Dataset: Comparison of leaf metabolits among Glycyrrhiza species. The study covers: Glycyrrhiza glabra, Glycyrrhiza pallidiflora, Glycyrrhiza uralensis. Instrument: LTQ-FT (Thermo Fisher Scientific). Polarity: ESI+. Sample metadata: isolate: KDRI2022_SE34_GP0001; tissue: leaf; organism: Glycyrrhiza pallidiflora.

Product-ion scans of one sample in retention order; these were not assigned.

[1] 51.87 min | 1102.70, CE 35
339.18 (8)
485.30 (21)
486.28 (16)
504.26 (5)
536.22 (3)
607.30 (11)
608.39 (4)
632.35 (3)
647.29 (30)
648.33 (14)
665.29 (100)
666.28 (42)
891.42 (6)
892.39 (12)
893.34 (4)
970.48 (4)
971.44 (4)
988.55 (3)
1043.44 (13)
1044.46 (11)
1083.59 (18)
1084.61 (30)

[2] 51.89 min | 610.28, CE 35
195.17 (13)
236.21 (6)
365.29 (10)
366.29 (4)
368.30 (9)
397.32 (84)
398.30 (20)
436.20 (14)
448.27 (100)
449.26 (23)
577.26 (19)
578.27 (7)
592.22 (3)

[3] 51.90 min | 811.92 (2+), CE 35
666.57 (11)
680.27 (38)
681.05 (17)
723.07 (13)
737.00 (100)
738.01 (7)
788.57 (20)
793.77 (9)
802.20 (8)
1065.48 (3)
1066.52 (5)
1164.49 (5)
1165.51 (16)
1166.55 (6)
1221.73 (3)
1222.61 (5)
1223.57 (3)

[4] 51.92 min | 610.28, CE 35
195.14 (15)
236.18 (7)
365.25 (11)
366.24 (5)
368.26 (10)
369.21 (4)
397.27 (84)
398.29 (31)
436.14 (15)
437.28 (4)
448.24 (100)
449.23 (38)
577.28 (19)
578.31 (10)
592.29 (4)

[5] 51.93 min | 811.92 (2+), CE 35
666.30 (11)
667.01 (7)
679.99 (14)
680.61 (43)
681.49 (6)
723.08 (16)
728.60 (3)
736.53 (22)
737.14 (100)
738.01 (8)
788.36 (14)
789.05 (12)
793.74 (8)
794.49 (4)
802.21 (8)
995.52 (4)
1065.49 (4)
1066.49 (8)
1164.55 (8)
1165.54 (17)
1166.58 (8)
1222.63 (7)

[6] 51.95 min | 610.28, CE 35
195.10 (14)
236.15 (7)
365.25 (11)
366.27 (5)
368.19 (10)
397.24 (80)
398.25 (27)
436.16 (14)
437.19 (4)
448.27 (100)
449.28 (28)
577.25 (18)
578.26 (9)
592.24 (4)

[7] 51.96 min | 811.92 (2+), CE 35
666.28 (14)
667.05 (8)
680.26 (56)
681.03 (30)
722.85 (13)
723.56 (11)
728.55 (6)
736.81 (100)
737.53 (65)
788.67 (29)
793.76 (12)
794.52 (6)
802.22 (11)
995.48 (4)
1065.56 (4)
1066.51 (8)
1067.54 (5)
1164.54 (9)
1165.56 (21)
1166.52 (12)
1222.59 (10)
1223.56 (6)

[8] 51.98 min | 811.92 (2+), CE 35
666.27 (14)
667.01 (9)
680.29 (54)
681.05 (35)
722.83 (13)
723.54 (11)
728.60 (6)
736.82 (100)
737.56 (75)
788.39 (15)
789.08 (18)
793.67 (11)
794.48 (8)
802.33 (11)
995.47 (5)
1065.46 (5)
1066.48 (9)
1164.64 (10)
1165.58 (20)
1166.58 (11)
1222.58 (9)
1223.60 (5)

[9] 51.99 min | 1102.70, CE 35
339.17 (6)
391.26 (4)
485.28 (20)
486.28 (17)
504.27 (4)
598.41 (4)
607.28 (9)
608.26 (4)
632.33 (4)
647.28 (28)
648.34 (17)
665.30 (100)
666.39 (47)
891.35 (6)
892.36 (11)
893.36 (4)
970.50 (3)
971.52 (5)
1043.43 (14)
1044.53 (12)
1083.61 (22)
1084.60 (28)

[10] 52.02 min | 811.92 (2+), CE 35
666.34 (14)
667.09 (7)
679.87 (12)
680.67 (73)
723.22 (21)
728.18 (7)
736.84 (100)
737.53 (62)
788.35 (16)
789.08 (15)
793.74 (14)
794.60 (5)
802.30 (9)
995.44 (4)
1065.55 (5)
1066.51 (8)
1164.50 (8)
1165.57 (22)
1166.55 (10)
1221.73 (4)
1222.65 (9)
1223.59 (6)

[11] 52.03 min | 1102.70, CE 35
339.25 (7)
485.27 (24)
486.28 (17)
504.27 (5)
598.28 (4)
607.27 (9)
608.36 (4)
632.34 (4)
647.30 (30)
648.29 (19)
665.29 (100)
666.40 (55)
745.45 (4)
891.41 (5)
892.36 (10)
893.46 (6)
970.56 (4)
971.60 (6)
1043.45 (12)
1044.43 (18)
1083.61 (19)
1084.58 (32)

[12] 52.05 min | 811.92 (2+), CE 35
666.33 (10)
667.09 (4)
680.34 (38)
681.09 (14)
723.05 (12)
728.53 (4)
737.01 (100)
738.00 (7)
788.60 (18)
793.65 (8)
802.29 (6)
995.49 (3)
1065.51 (3)
1066.54 (6)
1164.55 (6)
1165.58 (15)
1166.60 (6)
1222.58 (6)

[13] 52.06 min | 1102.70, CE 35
339.18 (7)
372.28 (4)
485.36 (22)
486.32 (19)
487.20 (4)
504.23 (5)
607.31 (11)
608.32 (4)
632.30 (5)
647.32 (30)
648.32 (19)
665.28 (100)
666.30 (59)
891.42 (8)
892.41 (12)
893.43 (5)
971.57 (6)
1043.42 (13)
1044.45 (13)
1074.45 (4)
1083.58 (16)
1084.58 (33)

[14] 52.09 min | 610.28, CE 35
195.12 (14)
236.22 (7)
365.26 (11)
366.28 (5)
368.19 (10)
397.28 (81)
398.28 (25)
436.17 (15)
437.23 (3)
448.22 (100)
449.25 (29)
577.32 (18)
578.31 (9)
592.28 (4)

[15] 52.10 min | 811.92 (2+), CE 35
666.27 (11)
666.93 (5)
680.28 (49)
681.09 (29)
722.83 (12)
723.51 (7)
728.14 (6)
736.80 (100)
737.42 (49)
738.03 (15)
788.37 (14)
789.06 (12)
793.73 (9)
794.45 (5)
802.21 (9)
1065.45 (4)
1066.48 (6)
1164.48 (9)
1165.51 (19)
1166.55 (9)
1222.66 (8)
1223.65 (5)

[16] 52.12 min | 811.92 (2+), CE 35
666.27 (13)
667.05 (7)
680.30 (52)
681.05 (26)
722.82 (12)
723.56 (9)
728.62 (4)
736.80 (100)
737.55 (58)
788.60 (28)
789.56 (4)
793.73 (11)
802.20 (11)
995.45 (4)
1065.47 (5)
1066.51 (8)
1067.47 (4)
1164.55 (9)
1165.56 (21)
1166.56 (8)
1222.55 (7)
1223.61 (5)

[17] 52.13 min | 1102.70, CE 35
339.32 (5)
485.29 (20)
486.26 (16)
504.24 (5)
514.24 (3)
598.36 (3)
607.30 (9)
632.34 (3)
647.32 (27)
648.31 (11)
665.30 (100)
666.29 (28)
745.35 (4)
891.34 (6)
892.35 (8)
970.44 (4)
971.55 (4)
988.50 (4)
1043.40 (14)
1044.51 (8)
1083.57 (22)
1084.60 (21)

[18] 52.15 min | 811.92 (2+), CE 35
666.28 (13)
667.05 (7)
680.28 (50)
680.93 (18)
681.56 (7)
722.82 (13)
723.56 (8)
728.53 (6)
736.80 (100)
737.53 (57)
788.60 (25)
793.79 (11)
794.53 (4)
802.22 (11)
995.46 (4)
1065.49 (4)
1066.51 (7)
1164.51 (8)
1165.55 (20)
1166.57 (9)
1222.56 (9)
1223.58 (4)

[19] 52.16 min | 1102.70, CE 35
339.32 (6)
485.34 (22)
486.30 (14)
504.28 (5)
607.31 (10)
608.35 (3)
632.29 (4)
647.29 (29)
648.36 (12)
665.31 (100)
666.33 (31)
745.37 (3)
834.28 (4)
891.39 (7)
892.42 (11)
970.47 (5)
971.51 (4)
1043.43 (15)
1044.43 (8)
1083.61 (22)
1084.61 (21)

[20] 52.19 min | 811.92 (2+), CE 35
666.29 (9)
667.09 (6)
680.29 (35)
681.03 (20)
723.10 (14)
728.22 (4)
737.05 (100)
738.02 (8)
788.36 (11)
789.05 (10)
793.74 (7)
794.53 (4)
802.19 (6)
995.48 (3)
1065.48 (4)
1066.53 (6)
1164.54 (6)
1165.57 (14)
1166.50 (6)
1222.62 (6)
1223.65 (3)

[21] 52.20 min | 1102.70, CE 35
339.18 (6)
485.29 (25)
486.27 (17)
487.28 (4)
504.28 (5)
514.34 (4)
607.32 (11)
608.45 (4)
647.29 (30)
648.32 (16)
665.30 (100)
666.36 (43)
746.32 (4)
891.45 (8)
892.43 (10)
893.37 (4)
970.47 (4)
971.49 (5)
1043.42 (16)
1044.54 (13)
1083.56 (19)
1084.65 (30)

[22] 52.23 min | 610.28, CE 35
195.11 (14)
236.22 (7)
365.28 (11)
366.28 (4)
368.23 (10)
397.29 (82)
398.31 (20)
436.18 (14)
437.29 (3)
448.26 (100)
449.27 (21)
577.32 (20)
578.32 (7)
592.28 (3)

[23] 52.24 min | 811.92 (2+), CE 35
666.30 (10)
667.12 (4)
680.28 (37)
680.92 (14)
681.53 (4)
722.89 (10)
723.60 (5)
728.13 (5)
737.00 (100)
738.00 (6)
788.39 (12)
789.06 (9)
793.76 (8)
802.24 (6)
1066.49 (5)
1164.55 (6)
1165.57 (14)
1166.62 (5)
1222.65 (5)

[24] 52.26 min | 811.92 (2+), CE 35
666.31 (15)
667.10 (5)
680.27 (49)
681.05 (23)
723.11 (16)
727.85 (4)
728.58 (4)
736.82 (100)
737.52 (46)
788.58 (24)
793.71 (11)
794.53 (4)
802.22 (9)
995.48 (4)
1065.48 (4)
1066.52 (8)
1164.55 (8)
1165.55 (19)
1166.55 (8)
1221.53 (3)
1222.59 (8)
1223.62 (4)

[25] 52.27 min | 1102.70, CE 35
339.21 (7)
372.26 (4)
485.29 (21)
486.30 (18)
504.20 (5)
607.29 (11)
608.37 (7)
632.27 (4)
647.30 (27)
648.33 (20)
665.30 (100)
666.33 (59)
891.40 (6)
892.36 (11)
893.50 (4)
970.43 (5)
971.57 (6)
988.71 (4)
1043.43 (11)
1044.51 (18)
1083.56 (19)
1084.58 (34)

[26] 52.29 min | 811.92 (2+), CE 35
666.25 (8)
667.07 (6)
680.31 (34)
681.02 (21)
722.88 (9)
723.61 (6)
728.16 (4)
737.03 (100)
738.01 (9)
788.36 (8)
789.08 (11)
793.72 (7)
794.53 (4)
802.24 (5)
1065.53 (3)
1066.51 (6)
1067.57 (3)
1164.62 (6)
1165.58 (12)
1166.57 (8)
1222.66 (5)
1223.63 (4)

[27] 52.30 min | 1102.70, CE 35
339.13 (6)
485.34 (21)
486.28 (13)
504.28 (5)
607.31 (9)
632.33 (4)
647.30 (29)
648.39 (10)
665.26 (100)
666.32 (25)
745.33 (4)
891.40 (6)
892.37 (10)
970.50 (5)
971.46 (3)
988.45 (4)
1043.46 (15)
1044.46 (6)
1083.59 (23)
1084.61 (21)

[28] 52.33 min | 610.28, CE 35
195.08 (14)
236.20 (6)
365.31 (11)
366.26 (5)
368.24 (11)
397.24 (83)
398.27 (31)
436.22 (14)
437.27 (4)
448.24 (100)
449.25 (36)
577.31 (18)
578.30 (11)
592.31 (4)

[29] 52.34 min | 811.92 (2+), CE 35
666.27 (14)
666.91 (5)
680.27 (53)
681.04 (28)
722.83 (13)
723.55 (8)
728.59 (5)
736.80 (100)
737.52 (65)
788.39 (16)
789.08 (16)
793.73 (9)
794.46 (4)
802.22 (10)
1065.48 (4)
1066.50 (9)
1067.47 (4)
1164.55 (8)
1165.55 (19)
1166.55 (10)
1222.60 (8)
1223.58 (4)

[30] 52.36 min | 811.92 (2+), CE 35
666.32 (13)
667.13 (5)
680.27 (47)
681.02 (22)
722.87 (13)
723.55 (6)
728.63 (5)
736.86 (100)
737.58 (41)
788.35 (15)
789.07 (12)
793.63 (9)
794.55 (4)
802.27 (12)
995.49 (4)
1065.47 (4)
1066.49 (8)
1164.53 (8)
1165.57 (19)
1166.58 (7)
1222.59 (8)
1223.59 (4)

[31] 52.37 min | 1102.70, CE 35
339.25 (6)
485.32 (22)
486.30 (19)
487.35 (4)
504.21 (5)
536.23 (3)
607.32 (10)
608.41 (5)
632.27 (4)
647.30 (29)
648.29 (20)
665.31 (100)
666.29 (62)
746.36 (5)
891.62 (8)
892.46 (12)
893.31 (4)
971.42 (4)
1043.54 (13)
1044.52 (16)
1083.77 (21)
1084.73 (33)

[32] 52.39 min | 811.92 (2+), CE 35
666.64 (10)
680.28 (36)
681.03 (18)
723.05 (12)
728.58 (3)
737.02 (100)
738.00 (7)
788.43 (12)
789.08 (8)
793.28 (3)
793.91 (5)
794.65 (4)
802.27 (7)
1066.50 (6)
1164.57 (5)
1165.58 (13)
1166.57 (6)
1222.59 (6)

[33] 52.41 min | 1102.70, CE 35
339.19 (6)
485.32 (22)
486.24 (13)
504.25 (5)
514.30 (3)
598.37 (3)
607.29 (9)
608.44 (4)
632.37 (3)
647.31 (29)
648.35 (10)
665.31 (100)
666.32 (29)
745.32 (4)
891.39 (6)
892.42 (11)
970.43 (5)
971.49 (4)
1043.46 (15)
1044.53 (8)
1083.60 (24)
1084.62 (22)

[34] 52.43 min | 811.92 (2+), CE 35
665.93 (3)
666.58 (14)
680.28 (54)
681.04 (23)
722.87 (15)
723.57 (6)
728.53 (5)
736.83 (100)
737.55 (54)
788.62 (27)
789.49 (4)
793.67 (12)
794.57 (5)
802.22 (10)
995.44 (5)
1065.53 (5)
1066.53 (8)
1164.53 (8)
1165.60 (20)
1166.59 (9)
1221.64 (4)
1222.56 (8)

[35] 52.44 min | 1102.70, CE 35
339.19 (6)
485.31 (21)
486.30 (11)
504.25 (4)
598.39 (3)
607.29 (9)
647.32 (28)
648.36 (11)
665.28 (100)
666.30 (35)
891.38 (6)
892.37 (9)
893.45 (3)
970.41 (4)
971.40 (4)
1043.38 (11)
1044.50 (9)
1083.59 (22)
1084.70 (21)

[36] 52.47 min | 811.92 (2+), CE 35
308.21 (4)
666.61 (19)
680.23 (49)
680.98 (46)
722.57 (7)
723.20 (14)
728.57 (9)
736.77 (100)
737.48 (97)
788.69 (33)
789.50 (6)
793.79 (12)
794.57 (8)
802.26 (12)
995.49 (5)
1066.53 (10)
1067.49 (4)
1164.59 (11)
1165.60 (24)
1166.58 (14)
1222.55 (9)
1223.53 (8)

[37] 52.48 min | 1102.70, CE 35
339.17 (7)
485.31 (23)
486.26 (16)
504.36 (5)
514.27 (3)
598.33 (3)
607.28 (10)
608.37 (4)
647.31 (29)
648.33 (16)
665.31 (100)
666.39 (47)
745.38 (4)
891.40 (6)
892.36 (10)
893.40 (4)
970.54 (4)
971.44 (4)
1043.43 (12)
1044.49 (12)
1083.59 (22)
1084.68 (28)

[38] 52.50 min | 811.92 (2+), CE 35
666.32 (13)
667.08 (5)
680.28 (51)
681.05 (23)
722.87 (14)
723.61 (7)
728.14 (7)
736.82 (100)
737.52 (47)
788.41 (19)
789.10 (10)
793.35 (6)
794.15 (9)
802.27 (9)
995.46 (4)
1065.49 (4)
1066.55 (8)
1164.55 (9)
1165.52 (20)
1166.55 (8)
1222.58 (9)
1223.60 (4)

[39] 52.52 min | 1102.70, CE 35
339.15 (6)
372.25 (3)
391.28 (3)
485.31 (20)
486.27 (13)
504.28 (4)
607.29 (9)
608.35 (4)
632.31 (3)
647.33 (26)
648.35 (10)
665.29 (100)
666.32 (25)
745.35 (4)
891.46 (6)
892.40 (9)
970.46 (4)
971.53 (3)
1043.37 (15)
1044.52 (8)
1083.57 (20)
1084.60 (19)

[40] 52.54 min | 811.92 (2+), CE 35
666.29 (14)
667.03 (8)
680.26 (52)
681.08 (31)
722.84 (14)
723.65 (8)
728.53 (5)
736.82 (100)
737.52 (69)
788.40 (13)
789.10 (17)
793.78 (12)
794.59 (5)
802.28 (9)
1065.51 (4)
1066.54 (7)
1067.52 (4)
1164.53 (8)
1165.58 (18)
1166.58 (11)
1222.56 (9)
1223.62 (5)

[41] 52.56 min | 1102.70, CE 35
339.21 (7)
372.23 (3)
391.22 (4)
485.33 (23)
486.26 (15)
504.27 (4)
607.28 (11)
608.30 (3)
632.31 (4)
647.33 (30)
648.35 (12)
665.29 (100)
666.31 (29)
891.35 (7)
892.39 (11)
970.52 (4)
971.50 (4)
988.44 (3)
1043.41 (14)
1044.56 (8)
1083.62 (22)
1084.60 (22)

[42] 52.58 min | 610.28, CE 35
195.12 (13)
236.17 (7)
365.25 (10)
366.28 (5)
368.19 (10)
369.24 (3)
397.24 (84)
398.28 (28)
436.21 (13)
437.20 (4)
448.24 (100)
449.23 (32)
577.27 (18)
578.28 (8)
592.25 (4)

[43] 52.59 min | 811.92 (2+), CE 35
666.24 (14)
667.03 (9)
680.25 (48)
681.00 (35)
722.85 (12)
723.58 (11)
728.21 (7)
736.80 (100)
737.52 (65)
788.38 (16)
789.06 (14)
793.70 (11)
794.43 (5)
802.34 (10)
995.50 (5)
1065.48 (5)
1066.50 (8)
1164.50 (9)
1165.54 (23)
1166.57 (13)
1222.59 (9)
1223.56 (5)

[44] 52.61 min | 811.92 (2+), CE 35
665.97 (5)
666.64 (15)
680.29 (51)
680.92 (20)
681.55 (6)
722.92 (16)
723.65 (5)
728.09 (7)
736.82 (100)
737.52 (57)
788.61 (29)
789.55 (4)
793.77 (11)
802.21 (10)
995.49 (4)
1065.51 (5)
1066.54 (8)
1164.57 (8)
1165.57 (20)
1166.57 (9)
1222.56 (9)
1223.59 (4)

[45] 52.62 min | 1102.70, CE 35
339.17 (7)
391.29 (4)
485.30 (25)
486.27 (16)
504.26 (5)
598.35 (5)
607.30 (10)
608.27 (4)
632.31 (4)
647.29 (30)
648.32 (16)
665.33 (100)
666.32 (41)
891.40 (6)
892.39 (11)
970.40 (5)
971.44 (4)
988.42 (4)
1043.39 (13)
1044.41 (10)
1083.57 (22)
1084.58 (29)

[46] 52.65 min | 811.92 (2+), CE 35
666.31 (15)
667.09 (5)
680.27 (53)
681.04 (24)
722.89 (13)
723.58 (6)
728.21 (7)
736.82 (100)
737.51 (48)
788.56 (26)
793.72 (10)
794.56 (4)
802.19 (9)
995.47 (4)
1065.47 (4)
1066.50 (8)
1067.52 (3)
1164.54 (9)
1165.55 (21)
1166.59 (7)
1222.57 (9)
1223.58 (3)

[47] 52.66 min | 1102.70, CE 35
339.22 (7)
372.25 (3)
485.39 (22)
486.34 (12)
504.28 (5)
514.38 (3)
607.25 (8)
608.29 (4)
632.40 (3)
647.32 (30)
648.32 (14)
665.29 (100)
666.36 (41)
891.41 (7)
892.33 (10)
893.36 (3)
970.54 (4)
971.53 (4)
1043.46 (14)
1044.47 (8)
1083.59 (21)
1084.60 (24)

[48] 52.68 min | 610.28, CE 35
195.09 (14)
236.14 (7)
365.26 (11)
366.35 (6)
368.24 (9)
369.20 (4)
397.23 (82)
398.23 (35)
434.19 (3)
436.20 (13)
437.21 (5)
448.20 (100)
449.22 (40)
577.25 (17)
578.34 (12)
592.28 (4)

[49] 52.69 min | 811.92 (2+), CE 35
665.95 (5)
666.61 (15)
680.32 (56)
681.09 (21)
722.86 (13)
723.59 (6)
728.16 (6)
736.82 (100)
737.53 (53)
788.37 (16)
789.08 (14)
793.74 (11)
802.22 (10)
995.51 (4)
1065.51 (5)
1066.54 (8)
1164.56 (8)
1165.56 (20)
1166.54 (8)
1221.68 (4)
1222.60 (9)
1223.59 (4)

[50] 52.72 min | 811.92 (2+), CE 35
665.85 (3)
666.62 (15)
680.33 (51)
681.11 (18)
723.05 (16)
728.19 (6)
736.87 (100)
737.56 (37)
788.59 (23)
793.69 (11)
794.58 (3)
802.25 (9)
995.46 (4)
1065.52 (4)
1066.52 (7)
1164.53 (9)
1165.56 (18)
1166.56 (7)
1221.58 (3)
1222.57 (7)
1223.60 (4)

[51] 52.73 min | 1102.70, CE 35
339.19 (6)
485.30 (22)
486.26 (14)
504.29 (5)
598.35 (3)
607.30 (10)
632.34 (4)
647.32 (28)
648.40 (9)
665.30 (100)
666.33 (22)
891.47 (7)
892.43 (9)
970.43 (4)
971.48 (4)
988.52 (3)
1043.45 (14)
1044.57 (7)
1083.58 (24)
1084.60 (20)

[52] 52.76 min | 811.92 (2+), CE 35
666.32 (14)
667.09 (5)
680.30 (50)
681.03 (24)
722.87 (13)
723.60 (6)
727.89 (4)
728.56 (4)
736.80 (100)
737.52 (46)
788.61 (26)
793.33 (5)
794.10 (9)
802.27 (10)
995.51 (4)
1065.51 (4)
1066.52 (8)
1164.56 (8)
1165.56 (19)
1166.56 (7)
1222.57 (8)
1223.65 (4)

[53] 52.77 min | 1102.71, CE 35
339.17 (8)
357.12 (4)
372.24 (4)
485.31 (18)
486.31 (18)
504.32 (5)
607.31 (10)
608.31 (6)
647.31 (26)
648.43 (20)
665.29 (100)
666.34 (65)
874.51 (4)
891.37 (6)
892.42 (10)
893.47 (5)
970.46 (4)
971.50 (6)
1043.40 (9)
1044.49 (16)
1083.76 (18)
1084.71 (32)

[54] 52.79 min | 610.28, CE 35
195.09 (14)
236.19 (7)
365.26 (10)
366.28 (5)
368.17 (11)
397.28 (84)
398.28 (28)
436.17 (15)
437.21 (4)
448.25 (100)
449.25 (32)
577.30 (18)
578.27 (10)
592.26 (4)

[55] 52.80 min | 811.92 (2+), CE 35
666.26 (13)
667.06 (7)
680.29 (51)
681.04 (25)
722.89 (13)
723.61 (6)
728.17 (6)
736.82 (100)
737.52 (48)
788.61 (26)
793.27 (5)
794.06 (10)
802.21 (9)
995.47 (4)
1065.52 (4)
1066.54 (8)
1164.56 (8)
1165.55 (21)
1166.57 (9)
1221.55 (3)
1222.59 (9)
1223.59 (3)

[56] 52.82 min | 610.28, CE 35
195.08 (13)
236.14 (6)
365.28 (10)
366.31 (5)
368.27 (10)
369.23 (3)
397.28 (83)
398.28 (29)
436.22 (13)
437.21 (4)
448.24 (100)
449.20 (34)
577.26 (19)
578.31 (10)
592.28 (3)

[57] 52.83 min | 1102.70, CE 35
339.26 (6)
372.32 (3)
391.30 (3)
485.32 (21)
486.29 (13)
504.30 (5)
598.38 (3)
607.27 (9)
632.31 (3)
647.31 (26)
648.37 (10)
665.31 (100)
666.30 (25)
891.53 (8)
892.45 (8)
970.47 (4)
988.50 (3)
1043.40 (16)
1044.45 (6)
1083.59 (23)
1084.65 (19)

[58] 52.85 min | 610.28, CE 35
195.10 (15)
236.16 (6)
365.24 (11)
366.24 (4)
368.21 (9)
397.29 (83)
398.27 (24)
434.29 (3)
436.22 (13)
437.21 (4)
448.24 (100)
449.23 (30)
577.29 (19)
578.31 (8)
592.29 (3)

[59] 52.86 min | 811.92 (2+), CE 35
666.63 (15)
680.29 (45)
681.04 (25)
723.03 (19)
727.80 (3)
728.50 (5)
736.87 (100)
737.56 (49)
788.64 (27)
793.79 (8)
794.52 (5)
802.22 (7)
995.51 (3)
1065.60 (6)
1066.55 (8)
1067.53 (3)
1164.56 (8)
1165.56 (20)
1166.58 (10)
1221.74 (4)
1222.63 (6)
1223.55 (4)

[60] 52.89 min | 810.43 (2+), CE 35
308.22 (4)
666.05 (15)
680.00 (50)
722.61 (16)
727.69 (5)
736.56 (100)
787.91 (10)
788.51 (9)
793.33 (4)
994.39 (4)
1065.42 (8)
1066.48 (4)
1164.53 (22)
1165.68 (7)
1221.61 (7)
1222.62 (3)

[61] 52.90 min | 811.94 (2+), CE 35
666.31 (14)
667.09 (5)
680.29 (48)
681.03 (24)
722.85 (12)
723.54 (8)
728.17 (6)
736.82 (100)
737.52 (51)
788.59 (25)
793.73 (11)
801.86 (4)
802.55 (6)
995.48 (4)
1065.50 (4)
1066.54 (8)
1164.55 (8)
1165.57 (20)
1166.57 (8)
1221.59 (3)
1222.58 (8)
1223.61 (4)

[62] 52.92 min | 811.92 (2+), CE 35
666.32 (14)
667.00 (8)
680.27 (49)
681.04 (26)
722.84 (12)
723.54 (8)
728.59 (4)
736.82 (100)
737.53 (61)
788.40 (14)
789.06 (16)
793.68 (10)
794.49 (7)
802.25 (9)
1065.55 (5)
1066.53 (8)
1067.52 (4)
1164.58 (8)
1165.56 (21)
1166.56 (9)
1221.64 (4)
1222.57 (7)

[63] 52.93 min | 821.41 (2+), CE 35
478.26 (20)
583.39 (23)
648.43 (20)
668.57 (66)
677.13 (30)
682.27 (65)
682.93 (25)
690.84 (25)
702.12 (23)
725.17 (30)
733.63 (25)
739.02 (51)
799.06 (38)
803.75 (26)
804.54 (49)
812.74 (100)
1133.53 (39)
1169.58 (39)
1226.51 (57)
1227.53 (26)
1246.58 (45)
1247.64 (21)
